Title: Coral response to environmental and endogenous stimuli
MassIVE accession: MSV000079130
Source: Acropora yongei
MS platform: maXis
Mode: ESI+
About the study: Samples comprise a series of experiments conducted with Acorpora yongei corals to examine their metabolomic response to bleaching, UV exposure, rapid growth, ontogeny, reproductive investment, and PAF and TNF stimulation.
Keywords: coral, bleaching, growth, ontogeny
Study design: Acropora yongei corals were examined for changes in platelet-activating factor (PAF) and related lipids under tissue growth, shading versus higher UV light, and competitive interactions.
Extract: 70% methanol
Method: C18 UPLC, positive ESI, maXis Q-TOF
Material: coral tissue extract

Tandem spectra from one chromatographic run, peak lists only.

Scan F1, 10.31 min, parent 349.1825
M/Z|relative abundance
144.9393|1512
150.1315|1106
184.8850|1106
211.2022|1422
230.0514|1355
231.0456|1061
235.0955|1016
248.2147|903
347.2238|1061
349.1826|10000

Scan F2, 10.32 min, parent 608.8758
M/Z|relative abundance
135.0015|1245
197.9760|1245
200.9529|10000
254.8681|1349
284.2946|1287
336.9353|1453
393.3193|1183
395.9246|1536
473.3636|1224
543.6487|1515

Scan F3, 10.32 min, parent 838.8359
M/Z|relative abundance
158.9622|1428
200.9496|1626
226.9535|10000
294.9317|1527
362.9267|4211
378.9213|1478
399.2341|1823
430.9106|4312
439.8840|1478
498.8968|2266

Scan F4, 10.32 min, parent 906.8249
M/Z|relative abundance
158.9617|4177
173.1205|2159
200.9525|2812
226.9506|5312
294.9357|3096
362.9258|10000
367.1940|1932
430.9171|3240
431.9133|2130
498.9106|1989

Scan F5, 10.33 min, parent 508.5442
M/Z|relative abundance
107.9663|1449
169.1244|1913
200.9468|1449
286.8673|1884
355.2234|2261
372.2375|1624
374.1751|1884
393.2996|2000
470.3505|1884
508.5412|10000

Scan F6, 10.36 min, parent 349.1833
M/Z|relative abundance
123.0842|996
125.0059|415
233.1576|809
240.0420|1204
291.1151|830
291.1581|1017
347.2624|1141
349.1815|10000

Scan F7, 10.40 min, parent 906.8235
M/Z|relative abundance
200.9487|1687
226.9516|10000
237.9746|1656
362.9220|7500
362.9640|1969
369.0748|1875
430.9097|4031
431.9044|1750
499.9062|1656
566.8940|2406

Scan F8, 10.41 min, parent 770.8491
M/Z|relative abundance
158.9600|1495
184.0741|3284
200.9501|1520
226.9507|10000
264.9250|1569
294.9409|2991
362.9231|3945
420.8799|1520
430.9179|3064
768.6093|2133

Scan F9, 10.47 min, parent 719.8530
M/Z|relative abundance
174.9489|1515
226.9498|10000
243.9497|4177
270.9778|1671
311.9261|1854
362.9307|1541
379.9166|2402
393.2997|1619
494.5672|3030
717.3304|1619

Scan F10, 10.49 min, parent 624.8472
M/Z|relative abundance
158.9681|1652
200.9518|10000
216.9258|1949
217.9443|1675
218.9267|1422
226.9529|4265
285.9404|1307
294.9449|2615
340.3699|1376
355.9205|1284

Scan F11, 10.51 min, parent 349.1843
M/Z|relative abundance
188.1055|876
203.1221|1075
206.1283|1135
227.0428|817
240.0587|817
243.1210|936
290.0988|1096
318.2008|478
326.0659|916
349.1834|10000

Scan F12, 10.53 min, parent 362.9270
M/Z|relative abundance
90.9731|3711
102.9507|2753
150.1315|4669
158.9654|10000
159.9733|2454
225.0741|3113
230.0537|2813
240.0557|7841
289.1100|2454
361.2655|2514

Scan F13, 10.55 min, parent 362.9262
M/Z|relative abundance
158.9658|10000
159.9711|4157
192.1259|3494
226.9551|3916
231.0645|3194
232.0545|2590
306.2111|3555
335.1599|2349
346.1687|2771
361.1904|2953

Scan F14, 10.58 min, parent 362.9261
M/Z|relative abundance
158.9644|10000
179.1495|1969
203.0959|1855
230.0599|2082
231.0562|2044
232.0555|1969
240.0627|2159
241.0580|1514
263.1302|2044
269.2995|2500

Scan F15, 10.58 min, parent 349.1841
M/Z|relative abundance
107.0800|1720
142.9999|1720
150.1334|1953
164.1427|1342
216.0445|1924
216.9317|1604
263.0882|1458
292.1964|1312
293.1702|1924
349.1835|10000

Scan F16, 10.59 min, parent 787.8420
M/Z|relative abundance
107.9663|1456
152.0709|1505
226.9527|10000
242.9256|1771
243.9381|2281
311.9240|2112
362.9441|1554
446.9100|2136
447.9080|3521
731.4974|2136

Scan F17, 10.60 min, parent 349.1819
M/Z|relative abundance
150.1208|1746
164.1372|1396
211.2126|1346
267.9745|1796
279.0624|972
331.1362|1147
347.0286|1447
349.1801|10000

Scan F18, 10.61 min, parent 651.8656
M/Z|relative abundance
158.9647|2413
173.0828|1650
200.9471|2389
216.9194|2463
226.9501|10000
242.9241|1897
243.9409|6528
244.1301|1774
351.2268|1921
649.4460|1847

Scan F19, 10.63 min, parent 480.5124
M/Z|relative abundance
102.0919|856
149.0162|872
176.0623|824
228.2401|951
236.0936|840
345.1967|824
375.1754|903
423.3329|967
478.5360|1078
480.5117|10000

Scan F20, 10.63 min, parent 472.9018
M/Z|relative abundance
107.9652|1359
125.1307|1384
158.9637|1256
200.9528|10000
226.9551|1948
265.9624|1974
269.9432|1282
270.9688|2487
336.9267|1359
385.2295|1307

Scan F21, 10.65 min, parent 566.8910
M/Z|relative abundance
158.9629|10000
160.9708|1240
175.0338|1000
195.0569|1040
226.9502|9878
291.2306|940
294.9406|1680
364.9457|1020
430.2021|1100
533.3798|1100

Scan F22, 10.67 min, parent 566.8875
M/Z|relative abundance
158.9636|4204
226.9514|10000
226.9855|839
227.9556|1315
235.1288|688
294.9453|2102
434.8931|676
470.5613|676
565.3018|851
565.3324|663

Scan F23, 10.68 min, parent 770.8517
M/Z|relative abundance
158.9638|1798
184.0730|10000
185.0804|1193
226.9512|9092
294.9398|1832
362.9293|2874
401.9380|1177
430.9050|1597
498.9086|1530
744.6203|1042

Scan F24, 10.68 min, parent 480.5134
M/Z|relative abundance
159.9655|579
200.9522|579
206.0909|734
257.2817|785
301.1294|721
347.1043|721
354.3645|811
413.2682|643
447.2055|592
480.5132|10000

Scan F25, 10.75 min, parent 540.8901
M/Z|relative abundance
133.9821|1544
179.0698|1266
197.9728|1266
200.9511|10000
201.9532|1417
226.9453|1949
371.1701|1316
397.2951|1292
522.3803|1443
538.3014|1316

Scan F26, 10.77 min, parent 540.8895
M/Z|relative abundance
158.9575|1183
173.0519|1061
200.9520|10000
202.0423|1143
202.9599|959
226.9526|1122
249.1586|1266
263.2594|1428
270.9791|1061
301.2119|1163

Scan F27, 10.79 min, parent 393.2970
M/Z|relative abundance
113.0572|8434
129.9857|8434
149.0212|10000
191.0617|8276
203.1755|7184
226.9553|9059
251.0849|8901
263.1917|8434
333.1721|7033
391.1821|7033

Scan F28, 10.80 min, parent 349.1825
M/Z|relative abundance
141.9168|795
163.0762|916
164.1428|829
165.1285|933
179.0085|950
187.0366|1036
277.1418|916
291.1260|812
333.2883|1036
349.1840|10000

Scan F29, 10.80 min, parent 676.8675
M/Z|relative abundance
149.0018|1514
200.9524|10000
201.9575|2081
226.9510|3918
265.9886|1487
296.9889|1460
336.9283|6025
360.8560|1649
379.9243|1514
446.9329|1567

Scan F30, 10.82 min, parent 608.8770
M/Z|relative abundance
140.0717|847
200.8735|1058
200.9537|10000
226.9524|1271
230.9338|928
251.1203|994
324.2717|961
336.9262|1646
401.9427|945
402.2141|896

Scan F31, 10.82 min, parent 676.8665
M/Z|relative abundance
158.9657|858
200.9536|10000
201.9566|1035
216.9295|872
226.9551|1076
261.2170|927
268.9403|1022
336.9261|3420
460.8562|831
485.1178|790

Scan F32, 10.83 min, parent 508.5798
M/Z|relative abundance
121.0598|1432
138.9575|1409
216.9192|1361
218.9214|1526
263.1602|1361
271.3291|1691
362.2722|1361
371.1669|2534
474.2995|1455
508.5775|10000

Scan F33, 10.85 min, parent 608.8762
M/Z|relative abundance
158.9640|609
193.1611|534
200.9526|10000
201.9539|571
226.9509|1470
239.0020|543
268.9475|684
336.9273|1021
503.3088|562
606.3937|1030

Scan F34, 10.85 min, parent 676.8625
M/Z|relative abundance
137.0542|1316
158.9634|1339
192.9178|1593
200.9519|10000
226.9523|5034
265.9552|1478
268.9419|1779
336.9288|6099
407.1297|1293
574.8622|1339

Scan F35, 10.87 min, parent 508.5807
M/Z|relative abundance
223.1371|1008
242.2878|827
270.3151|707
348.2842|722
371.1576|857
373.1704|767
391.1902|737
450.2364|677
506.3445|692
508.5807|10000

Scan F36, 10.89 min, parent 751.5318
M/Z|relative abundance
200.9526|1548
226.9518|1652
238.1104|1287
352.8970|2018
394.8932|1270
431.1575|1200
530.8658|1512
531.8751|1687
709.3932|1235
751.5336|10000

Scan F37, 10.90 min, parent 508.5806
M/Z|relative abundance
107.9684|863
182.0919|863
200.9480|829
226.9495|829
228.2435|947
231.0482|1133
256.2580|999
370.0553|812
506.5655|829
508.5828|10000

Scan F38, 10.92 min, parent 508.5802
M/Z|relative abundance
140.0854|764
204.1187|936
218.9166|733
256.2549|827
270.3154|718
271.3189|999
284.2976|842
343.2148|749
405.8137|718
508.5826|10000

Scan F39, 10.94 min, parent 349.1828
M/Z|relative abundance
150.1260|1263
161.1326|1936
191.0697|1049
205.0547|1156
232.9697|1371
242.0600|1371
242.2489|1129
332.1118|1022
346.0699|1344
349.1837|10000

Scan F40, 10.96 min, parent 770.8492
M/Z|relative abundance
158.9653|2178
184.0722|6431
185.0770|1451
226.9517|10000
294.9363|2864
336.9228|1956
362.9267|3186
430.9157|2600
768.5905|2479
768.6310|1351

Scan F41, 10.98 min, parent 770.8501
M/Z|relative abundance
62.0907|1298
184.0717|7964
226.9507|9800
294.9332|2235
362.9254|10000
365.0747|1277
430.9149|2754
702.8558|1716
710.8347|1417
768.7418|1238

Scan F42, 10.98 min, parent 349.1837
M/Z|relative abundance
145.9561|1156
161.0211|642
164.1423|936
164.9388|1064
192.9279|679
233.1605|605
347.2437|679
349.1805|10000

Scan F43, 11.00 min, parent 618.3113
M/Z|relative abundance
175.9563|1877
200.9475|2874
208.9022|1965
226.9507|2874
280.9006|1877
333.0657|4487
335.0599|1907
521.2202|10000
522.2161|2903
523.2213|4458

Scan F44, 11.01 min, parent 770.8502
M/Z|relative abundance
124.9992|663
150.1258|762
184.0735|3218
185.0758|848
226.9522|10000
294.9366|1400
362.8462|651
362.9224|1241
430.9130|2113
753.7195|663

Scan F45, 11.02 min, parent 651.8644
M/Z|relative abundance
134.9741|1256
158.9654|2146
200.9600|1438
226.9516|10000
242.9397|1484
243.9389|2169
279.1956|1278
310.9367|1301
369.2428|1530
620.8995|1666

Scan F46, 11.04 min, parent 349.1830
M/Z|relative abundance
149.1181|1647
162.1269|599
213.1319|1857
228.0295|1227
237.1036|1737
290.1992|1288
293.1290|1348
346.0585|1288
347.1255|659
349.1824|10000

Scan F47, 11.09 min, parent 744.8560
M/Z|relative abundance
158.9618|1711
160.9664|1085
200.9519|6460
226.9508|1169
294.9352|1949
311.9270|1051
336.9282|10000
378.9093|1814
404.9151|2034
566.9072|1169

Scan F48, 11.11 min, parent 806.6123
M/Z|relative abundance
112.0499|1053
135.0020|1022
158.9650|1439
226.9490|3313
294.9433|944
362.9287|1254
430.9228|2152
535.2481|898
803.6559|1006
806.6103|10000

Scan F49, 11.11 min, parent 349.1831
M/Z|relative abundance
149.0674|1224
209.0752|1582
211.2072|1505
212.9984|1353
218.0322|1327
226.0411|1505
277.0288|1505
283.1069|1250
347.2740|1353
349.1833|10000

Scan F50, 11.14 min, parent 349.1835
M/Z|relative abundance
107.0468|1841
108.9745|859
150.1258|2025
165.1486|1503
213.0649|1257
256.2571|1320
289.2133|1104
346.2212|706
347.2403|1718
349.1815|10000

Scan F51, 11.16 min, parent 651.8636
M/Z|relative abundance
129.9833|1760
158.9675|2168
200.9528|2168
226.9487|10000
243.9451|2347
244.9358|1658
268.9601|1760
313.9647|1582
395.8759|1632
603.3628|1582

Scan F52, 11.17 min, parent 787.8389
M/Z|relative abundance
158.9638|3201
184.0739|2705
226.9517|10000
243.9441|2839
294.9311|4290
378.9156|3003
383.1428|2344
425.3911|2211
430.9119|3135
446.8968|3630

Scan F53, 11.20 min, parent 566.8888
M/Z|relative abundance
90.9747|1351
158.9639|7163
181.0834|1306
224.9689|1373
226.9510|10000
227.9535|1621
228.9484|1396
294.9399|3176
535.3225|1464
564.3707|2050

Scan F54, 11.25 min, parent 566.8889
M/Z|relative abundance
90.9747|1790
158.9636|4585
200.9521|1006
226.9515|10000
294.9373|1095
312.3275|1006
482.8708|858
499.2893|917
564.8569|977
565.3788|873

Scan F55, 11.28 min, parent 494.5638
M/Z|relative abundance
149.0385|898
158.9639|1168
226.9581|943
231.0666|883
243.2915|973
357.1500|1348
358.1474|748
459.2849|778
492.5093|988
494.5651|10000

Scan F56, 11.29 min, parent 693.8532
M/Z|relative abundance
200.9100|1738
200.9535|5723
216.9239|3958
217.1140|1577
218.9169|1818
226.9546|10000
285.9327|1818
353.9241|2219
421.9104|1685
623.4490|2139

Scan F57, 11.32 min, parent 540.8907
M/Z|relative abundance
132.9817|1327
135.0064|2500
150.1284|1283
200.9506|10000
218.9676|1084
226.9495|1482
291.1630|1327
315.0303|1394
403.0989|1084
539.2642|1571

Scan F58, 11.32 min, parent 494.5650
M/Z|relative abundance
120.9848|908
242.9277|877
265.1450|877
271.1150|923
295.1462|1061
323.1783|877
362.0208|846
376.2554|831
381.3060|862
494.5634|10000

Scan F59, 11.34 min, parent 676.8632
M/Z|relative abundance
158.9649|1257
200.9511|10000
201.9626|901
209.0778|885
226.9492|1382
270.9785|1522
336.9246|3105
362.9263|1180
384.8500|901
404.9126|1335

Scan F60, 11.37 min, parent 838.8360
M/Z|relative abundance
226.9488|6826
294.9390|2942
295.9470|1571
362.9261|10000
379.9279|1801
430.9112|8027
431.9185|1600
498.9060|2057
566.8973|2400
831.9232|1600
